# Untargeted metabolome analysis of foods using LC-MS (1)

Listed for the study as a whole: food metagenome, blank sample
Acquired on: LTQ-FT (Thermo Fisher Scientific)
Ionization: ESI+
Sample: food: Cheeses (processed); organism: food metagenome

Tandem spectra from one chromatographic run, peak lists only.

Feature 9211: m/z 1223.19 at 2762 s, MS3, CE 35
646.294 [123]
714.066 [256]
722.246 [1000]
767.420 [272]
791.374 [77]
792.830 [128]
849.256 [339]
965.834 [355]
980.426 [151]
1106.183 [228]
1109.932 [353]
1119.563 [299]
1150.824 [549]
1174.982 [546]
1186.584 [216]
1204.623 [731]

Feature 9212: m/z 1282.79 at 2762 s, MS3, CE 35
609.421 [1000]
819.143 [244]
871.405 [165]

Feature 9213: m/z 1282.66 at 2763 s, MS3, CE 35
609.314 [192]
772.604 [84]
820.472 [83]
871.388 [70]
875.347 [64]
884.457 [87]
900.676 [99]
907.625 [103]
918.736 [176]
1015.545 [71]
1021.793 [64]
1038.660 [87]
1133.410 [105]
1183.725 [68]
1237.850 [75]
1254.729 [691]
1264.636 [1000]
1265.762 [677]

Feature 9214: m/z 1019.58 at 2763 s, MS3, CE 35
365.126 [110]
366.449 [133]
412.229 [116]
547.285 [108]
559.335 [118]
575.989 [77]
628.558 [104]
637.388 [84]
645.309 [81]
646.296 [138]
655.403 [552]
741.292 [362]
748.413 [150]
758.405 [856]
759.416 [412]
776.493 [1000]
865.435 [85]
1002.590 [838]

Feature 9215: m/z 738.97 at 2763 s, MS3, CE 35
355.242 [87]
512.341 [79]
525.376 [84]
567.432 [70]
617.482 [67]
645.308 [132]
654.035 [401]
665.070 [133]
667.648 [227]
672.722 [103]
673.519 [194]
674.163 [127]
682.398 [534]
689.283 [202]
716.643 [263]
721.685 [321]
724.984 [1000]
730.570 [120]

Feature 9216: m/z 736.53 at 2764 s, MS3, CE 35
246.137 [117]
322.469 [145]
339.975 [68]
355.326 [74]
356.405 [73]
435.375 [180]
454.216 [102]
548.444 [76]
549.386 [78]
567.492 [176]
636.282 [101]
645.541 [233]
653.958 [1000]
662.976 [95]
664.515 [93]
679.153 [70]
684.604 [127]
719.112 [837]

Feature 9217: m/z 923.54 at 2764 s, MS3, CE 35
425.104 [390]
426.211 [292]
428.587 [557]
452.414 [122]
454.338 [204]
577.605 [144]
583.324 [750]
609.383 [369]
611.438 [513]
680.664 [264]
713.534 [192]
724.373 [143]
741.535 [132]
774.167 [144]
776.728 [1000]
821.583 [139]
896.297 [229]
906.549 [192]

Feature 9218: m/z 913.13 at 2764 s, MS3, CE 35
323.029 [47]
724.441 [355]
794.247 [102]
862.468 [295]
867.809 [498]
876.702 [364]
884.479 [1000]
888.678 [232]
889.865 [186]
899.989 [529]
902.121 [705]

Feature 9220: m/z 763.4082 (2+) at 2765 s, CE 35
244.195 [195]
507.150 [134]
644.938 [48]
655.423 [229]
690.403 [147]
705.122 [44]
706.449 [44]
719.615 [48]
722.036 [51]
727.389 [91]
746.635 [74]
840.546 [101]
871.507 [683]
872.163 [97]
1019.558 [730]
1082.211 [41]
1264.662 [125]
1282.603 [1000]

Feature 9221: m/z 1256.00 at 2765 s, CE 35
781.360 [174]
869.294 [137]
909.278 [72]
972.591 [80]
988.328 [136]
1007.657 [71]
1034.940 [70]
1057.724 [542]
1094.699 [109]
1102.777 [123]
1106.684 [80]
1152.804 [91]
1165.107 [98]
1197.666 [217]
1203.158 [219]
1217.288 [393]
1223.319 [1000]
1241.979 [102]

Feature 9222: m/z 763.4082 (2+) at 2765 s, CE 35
244.132 [83]
479.121 [40]
507.156 [150]
655.329 [220]
656.439 [31]
661.528 [23]
746.161 [21]
871.431 [313]
872.484 [38]
1019.610 [458]
1020.789 [80]
1082.722 [24]
1265.589 [27]
1282.607 [1000]
1283.649 [230]

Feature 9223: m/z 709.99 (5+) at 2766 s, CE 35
660.763 [123]
676.748 [180]
685.575 [647]
817.259 [270]
820.949 [215]
845.750 [1000]
852.517 [113]
914.032 [390]
937.540 [457]
1018.814 [193]
1094.333 [133]
1856.620 [111]
1918.269 [168]
1933.545 [112]
1956.333 [407]
1963.283 [270]
1979.558 [248]
1981.185 [281]

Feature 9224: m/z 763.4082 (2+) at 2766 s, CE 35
244.134 [116]
245.232 [34]
507.196 [99]
508.263 [44]
655.391 [162]
656.443 [110]
691.050 [24]
871.497 [201]
872.536 [244]
936.327 [24]
1019.679 [240]
1020.595 [252]
1265.826 [22]
1266.647 [29]
1282.662 [271]
1283.606 [1000]
1284.724 [57]

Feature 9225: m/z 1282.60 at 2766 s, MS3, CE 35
528.393 [955]
609.196 [258]
657.516 [313]
680.743 [678]
884.147 [529]
901.631 [160]
1169.536 [323]
1254.652 [459]
1264.424 [1000]
1265.782 [630]

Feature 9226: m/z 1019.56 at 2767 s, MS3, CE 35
337.133 [248]
400.020 [541]
548.366 [905]
776.303 [978]
928.347 [1000]

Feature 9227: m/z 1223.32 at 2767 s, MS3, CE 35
416.586 [178]
470.645 [207]
553.724 [310]
868.614 [546]
980.857 [400]
1123.292 [1000]
1186.099 [175]
1194.533 [302]

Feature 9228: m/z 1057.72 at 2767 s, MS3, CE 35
341.983 [267]
425.153 [71]
455.416 [176]
583.283 [1000]
698.004 [348]
794.666 [99]

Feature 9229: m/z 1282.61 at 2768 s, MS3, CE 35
467.311 [115]
576.228 [101]
609.524 [239]
616.403 [120]
772.498 [167]
781.536 [131]
793.712 [270]
875.327 [101]
1002.587 [170]
1038.574 [172]
1044.816 [122]
1128.528 [150]
1247.203 [155]
1247.871 [153]
1254.569 [384]
1264.555 [716]
1265.615 [1000]
1266.244 [117]

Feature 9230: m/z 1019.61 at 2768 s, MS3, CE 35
365.503 [74]
531.478 [161]
591.307 [88]
628.538 [96]
635.476 [74]
646.013 [159]
655.404 [332]
714.706 [89]
723.582 [175]
740.106 [127]
741.477 [83]
758.299 [1000]
759.532 [956]
776.596 [720]
830.751 [92]
865.732 [94]
984.699 [123]
1001.964 [81]

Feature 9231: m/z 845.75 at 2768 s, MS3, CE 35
471.521 [270]
542.535 [401]
570.425 [512]
641.559 [388]
719.517 [344]
725.935 [340]
729.713 [391]
732.524 [162]
762.365 [529]
763.339 [135]
766.422 [199]
783.865 [551]
795.976 [364]
804.566 [397]
816.291 [527]
820.951 [1000]
828.037 [268]
836.658 [199]

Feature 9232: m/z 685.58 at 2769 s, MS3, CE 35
592.427 [229]
616.959 [352]
660.638 [1000]

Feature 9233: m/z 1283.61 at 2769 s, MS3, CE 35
370.027 [1000]
610.403 [308]
617.636 [495]
720.959 [835]
726.650 [677]
1102.448 [521]
1129.563 [279]
1170.340 [642]
1264.727 [358]
1265.628 [557]

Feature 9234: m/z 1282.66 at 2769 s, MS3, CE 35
572.118 [234]
628.502 [284]
901.543 [499]
913.713 [287]
1236.733 [266]
1246.627 [1000]
1264.629 [269]

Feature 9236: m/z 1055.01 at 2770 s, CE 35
359.214 [403]
394.392 [173]
668.599 [761]
674.523 [278]
682.494 [223]
707.314 [205]
709.849 [259]
742.389 [180]
744.578 [192]
758.552 [281]
809.624 [404]
863.015 [614]
900.245 [1000]
923.352 [294]
940.816 [333]
941.796 [217]
1037.255 [168]
1044.218 [612]

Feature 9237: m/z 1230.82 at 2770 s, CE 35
821.564 [86]
898.639 [88]
969.506 [65]
1036.048 [66]
1094.712 [97]
1101.646 [53]
1132.868 [116]
1151.807 [215]
1152.837 [58]
1157.038 [56]
1158.269 [153]
1178.645 [77]
1180.645 [68]
1184.157 [1000]
1191.868 [213]
1203.093 [77]
1206.209 [71]
1210.815 [190]

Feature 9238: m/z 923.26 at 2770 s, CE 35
426.918 [55]
441.444 [54]
532.555 [34]
654.029 [42]
655.412 [68]
663.300 [55]
684.739 [52]
738.537 [35]
750.082 [129]
752.443 [36]
792.333 [60]
809.810 [91]
835.908 [25]
862.568 [96]
894.648 [1000]
895.756 [324]
905.160 [167]
905.796 [269]

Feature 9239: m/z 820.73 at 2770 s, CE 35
652.617 [188]
716.528 [1000]
730.855 [546]
739.780 [238]
747.919 [323]
756.010 [396]
757.468 [193]
764.923 [254]
771.941 [188]
776.502 [197]
786.999 [307]
798.392 [376]
800.444 [818]
801.053 [280]
801.744 [197]
805.631 [573]
807.278 [484]
812.271 [325]

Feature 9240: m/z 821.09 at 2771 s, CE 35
548.007 [405]
573.664 [183]
642.181 [254]
716.586 [1000]
731.105 [160]
738.882 [556]
756.327 [482]
765.914 [392]
773.097 [229]
788.603 [236]
790.126 [146]
798.458 [258]
799.199 [291]
800.607 [514]
804.151 [492]
805.353 [360]
807.795 [266]
812.318 [202]

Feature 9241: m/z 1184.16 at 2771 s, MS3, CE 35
428.861 [417]
473.263 [130]
573.307 [585]
582.129 [957]
662.596 [480]
691.650 [394]
716.430 [786]
720.642 [1000]
734.049 [316]
821.408 [371]
873.510 [399]
901.749 [150]
969.340 [326]
970.630 [204]
1075.816 [215]
1077.250 [215]
1101.350 [171]
1153.097 [186]

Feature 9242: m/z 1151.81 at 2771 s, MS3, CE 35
375.400 [109]
380.110 [105]
439.268 [130]
441.560 [205]
453.426 [189]
512.246 [129]
625.362 [279]
683.731 [147]
904.520 [219]
921.754 [155]
989.966 [176]
997.751 [87]
1034.891 [341]
1052.927 [1000]
1105.596 [160]
1116.962 [169]
1133.793 [314]
1134.614 [285]

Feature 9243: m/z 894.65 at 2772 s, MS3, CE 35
300.232 [301]
478.377 [220]
490.536 [395]
539.075 [613]
654.503 [71]
677.383 [249]
768.500 [287]
769.530 [254]
770.851 [591]
780.360 [1000]
809.801 [439]
855.337 [213]
878.681 [165]

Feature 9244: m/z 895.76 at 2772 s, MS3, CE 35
235.959 [1000]
398.156 [322]
520.391 [355]
556.333 [386]
576.671 [140]
653.014 [352]
724.162 [550]
750.464 [101]
798.752 [486]
878.733 [913]

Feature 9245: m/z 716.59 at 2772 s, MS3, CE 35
405.979 [536]
411.708 [313]
652.334 [1000]
708.096 [509]

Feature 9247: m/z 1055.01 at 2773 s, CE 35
617.509 [107]
633.404 [539]
672.819 [242]
710.992 [126]
725.443 [430]
741.021 [375]
767.868 [145]
821.509 [265]
877.920 [198]
880.232 [399]
893.698 [237]
922.376 [340]
923.874 [145]
941.581 [146]
979.514 [198]
984.678 [153]
997.487 [1000]
998.315 [99]

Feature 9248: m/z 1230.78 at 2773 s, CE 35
731.339 [101]
821.638 [96]
898.680 [126]
969.461 [145]
1034.763 [91]
1035.800 [73]
1094.657 [198]
1101.404 [98]
1132.655 [211]
1151.631 [298]
1152.775 [233]
1158.156 [213]
1180.649 [73]
1184.128 [1000]
1191.981 [382]
1202.715 [92]
1206.103 [89]
1210.833 [338]

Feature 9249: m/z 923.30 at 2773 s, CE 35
403.046 [20]
410.827 [61]
468.299 [25]
584.610 [30]
622.487 [33]
692.592 [73]
712.463 [87]
751.416 [105]
764.741 [44]
779.777 [25]
794.548 [54]
808.173 [70]
812.622 [23]
861.648 [66]
889.625 [35]
894.569 [1000]
895.671 [357]
905.590 [84]

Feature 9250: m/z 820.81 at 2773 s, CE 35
449.351 [138]
672.929 [211]
682.669 [365]
716.493 [172]
731.211 [205]
748.239 [298]
753.432 [167]
754.940 [140]
771.170 [120]
772.319 [192]
784.001 [131]
786.264 [246]
799.355 [258]
800.584 [221]
803.326 [1000]
805.594 [912]
806.859 [196]
807.606 [435]

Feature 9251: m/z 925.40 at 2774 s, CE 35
576.445 [93]
613.488 [118]
627.637 [154]
695.702 [99]
725.899 [92]
727.493 [124]
810.733 [197]
811.663 [107]
865.653 [172]
868.718 [96]
879.636 [121]
881.838 [101]
894.844 [288]
896.707 [1000]
897.756 [318]
906.315 [105]
907.558 [694]
908.629 [188]

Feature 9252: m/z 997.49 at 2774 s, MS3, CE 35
335.559 [736]
881.165 [1000]
992.762 [194]

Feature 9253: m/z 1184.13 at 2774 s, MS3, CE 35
438.096 [373]
593.083 [713]
603.356 [478]
752.330 [365]
791.626 [750]
821.727 [1000]
831.444 [449]
836.044 [203]
873.584 [559]
969.625 [736]
1069.611 [703]
1141.487 [641]
1162.429 [240]

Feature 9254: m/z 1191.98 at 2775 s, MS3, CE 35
501.095 [1000]
724.772 [116]
921.633 [326]
1095.839 [80]
1101.528 [807]

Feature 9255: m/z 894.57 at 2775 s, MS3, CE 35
383.432 [131]
411.287 [120]
433.162 [151]
479.232 [113]
616.503 [131]
654.628 [75]
769.475 [1000]
809.723 [343]
877.731 [558]

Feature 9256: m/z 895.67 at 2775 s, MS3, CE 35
372.454 [313]
410.314 [446]
478.631 [130]
734.467 [68]
770.519 [433]
878.687 [1000]

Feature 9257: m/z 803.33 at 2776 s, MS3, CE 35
253.492 [665]
504.205 [1000]
785.468 [461]

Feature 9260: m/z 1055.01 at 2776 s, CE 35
497.181 [261]
545.648 [234]
633.182 [681]
741.382 [154]
784.143 [348]
790.798 [169]
809.284 [216]
811.467 [407]
821.782 [555]
868.147 [605]
897.131 [274]
928.959 [363]
929.775 [250]
969.723 [1000]
976.254 [447]
1037.142 [321]
1037.967 [451]
1038.863 [202]

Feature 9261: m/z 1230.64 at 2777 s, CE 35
731.270 [82]
898.686 [109]
1066.566 [86]
1094.819 [147]
1109.314 [171]
1120.012 [118]
1152.098 [1000]
1152.824 [790]
1153.715 [96]
1165.080 [105]
1172.115 [354]
1184.020 [369]
1191.984 [70]
1200.359 [459]
1201.041 [79]
1202.808 [75]
1210.765 [132]
1217.586 [137]

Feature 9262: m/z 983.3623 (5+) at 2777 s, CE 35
864.432 [52]
1151.700 [55]
1217.521 [52]
1889.566 [251]
1916.205 [99]
1925.090 [57]
1934.307 [65]
1937.929 [155]
1966.361 [50]
1967.698 [667]
1973.401 [378]
1978.773 [339]
1979.941 [218]
1981.690 [121]
1983.196 [66]
1994.515 [1000]
1995.287 [139]
1999.600 [78]

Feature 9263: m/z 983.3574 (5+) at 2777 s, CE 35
864.216 [150]
937.623 [141]
941.586 [312]
955.665 [206]
960.115 [403]
1011.843 [108]
1043.833 [394]
1066.163 [167]
1119.162 [486]
1151.921 [524]
1171.681 [229]
1217.202 [205]
1254.987 [152]
1274.077 [162]
1921.664 [127]
1940.871 [107]
1993.499 [1000]
1996.913 [261]

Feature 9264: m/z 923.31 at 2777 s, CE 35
248.057 [20]
399.491 [20]
417.380 [30]
450.382 [44]
550.332 [23]
650.241 [35]
665.181 [74]
697.740 [62]
742.280 [44]
810.838 [25]
862.642 [35]
877.760 [173]
894.632 [1000]
895.653 [275]
905.132 [111]
905.819 [85]
906.655 [87]

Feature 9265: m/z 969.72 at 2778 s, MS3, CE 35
559.770 [904]
635.328 [376]
963.984 [1000]

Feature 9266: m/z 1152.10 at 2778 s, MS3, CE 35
617.422 [493]
649.422 [811]
672.961 [511]
811.613 [701]
911.328 [453]
921.775 [750]
1019.222 [596]
1026.397 [515]
1042.050 [615]
1052.916 [846]
1075.597 [888]
1078.917 [742]
1087.075 [544]
1110.074 [948]
1131.135 [812]
1133.607 [1000]
1135.907 [553]
1137.345 [692]

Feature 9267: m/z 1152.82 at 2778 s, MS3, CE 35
783.960 [248]
839.653 [183]
981.474 [268]
1022.844 [464]
1031.873 [449]
1041.373 [251]
1053.762 [508]
1066.077 [301]
1066.899 [358]
1081.073 [274]
1087.132 [173]
1088.289 [295]
1098.646 [1000]
1109.839 [213]
1114.214 [319]
1119.560 [193]
1121.825 [176]
1134.450 [253]

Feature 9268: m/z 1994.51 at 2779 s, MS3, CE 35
1867.086 [95]
1874.558 [137]
1893.233 [249]
1912.167 [302]
1920.034 [121]
1923.259 [312]
1933.699 [142]
1936.127 [98]
1939.555 [104]
1960.156 [342]
1967.840 [422]
1969.367 [1000]
1970.053 [882]
1976.740 [415]
1979.475 [236]
1981.112 [710]
1984.749 [96]
1990.071 [131]

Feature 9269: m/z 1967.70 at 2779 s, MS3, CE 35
1885.473 [270]
1903.290 [140]
1911.393 [124]
1926.357 [149]
1928.299 [1000]
1930.920 [666]
1937.184 [205]
1938.727 [426]
1940.046 [343]
1948.212 [145]
1950.879 [138]
1955.485 [242]
1957.479 [217]
1958.285 [189]
1962.260 [580]
1964.088 [795]
1964.826 [477]
1966.091 [256]

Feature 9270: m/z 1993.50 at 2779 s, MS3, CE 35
1816.052 [91]
1863.195 [49]
1866.755 [55]
1872.636 [44]
1904.863 [53]
1914.240 [1000]
1934.409 [292]
1944.354 [57]
1947.714 [340]
1951.595 [90]
1957.218 [171]
1962.356 [67]
1966.993 [66]
1969.845 [82]
1971.003 [384]
1975.173 [47]
1976.990 [98]
1980.764 [92]

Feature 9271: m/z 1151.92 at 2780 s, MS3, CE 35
566.315 [209]
666.880 [439]
694.437 [180]
711.824 [583]
839.487 [185]
844.050 [393]
875.880 [199]
914.750 [184]
1041.183 [265]
1052.581 [465]
1053.740 [501]
1096.821 [353]
1109.414 [410]
1119.377 [289]
1133.906 [679]
1134.819 [629]
1136.699 [1000]
1139.269 [272]

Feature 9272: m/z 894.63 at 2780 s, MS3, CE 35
410.479 [211]
519.571 [821]
536.229 [328]
626.710 [393]
650.339 [1000]
655.128 [494]
751.806 [920]
752.433 [516]
763.804 [824]
769.666 [682]
809.163 [916]
852.548 [180]
878.611 [615]

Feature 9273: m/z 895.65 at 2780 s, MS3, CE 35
434.205 [1000]
671.271 [304]
707.461 [356]
735.774 [643]
739.032 [643]
764.932 [643]
810.610 [237]
878.845 [289]

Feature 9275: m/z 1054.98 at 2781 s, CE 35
338.057 [159]
401.430 [174]
441.394 [503]
486.531 [321]
643.573 [341]
667.334 [453]
713.806 [312]
742.415 [730]
862.281 [262]
925.331 [313]
941.773 [174]
982.216 [1000]
1020.666 [303]
1034.839 [343]
1036.850 [218]

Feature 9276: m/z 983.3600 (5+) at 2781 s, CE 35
941.367 [219]
960.136 [338]
1043.845 [308]
1151.834 [283]
1171.664 [265]
1273.948 [239]
1858.692 [372]
1861.239 [245]
1928.789 [219]
1942.211 [418]
1957.294 [1000]
1964.778 [519]
1965.647 [353]
1980.853 [236]
1985.093 [249]
1988.427 [919]
1990.323 [657]
1992.533 [751]
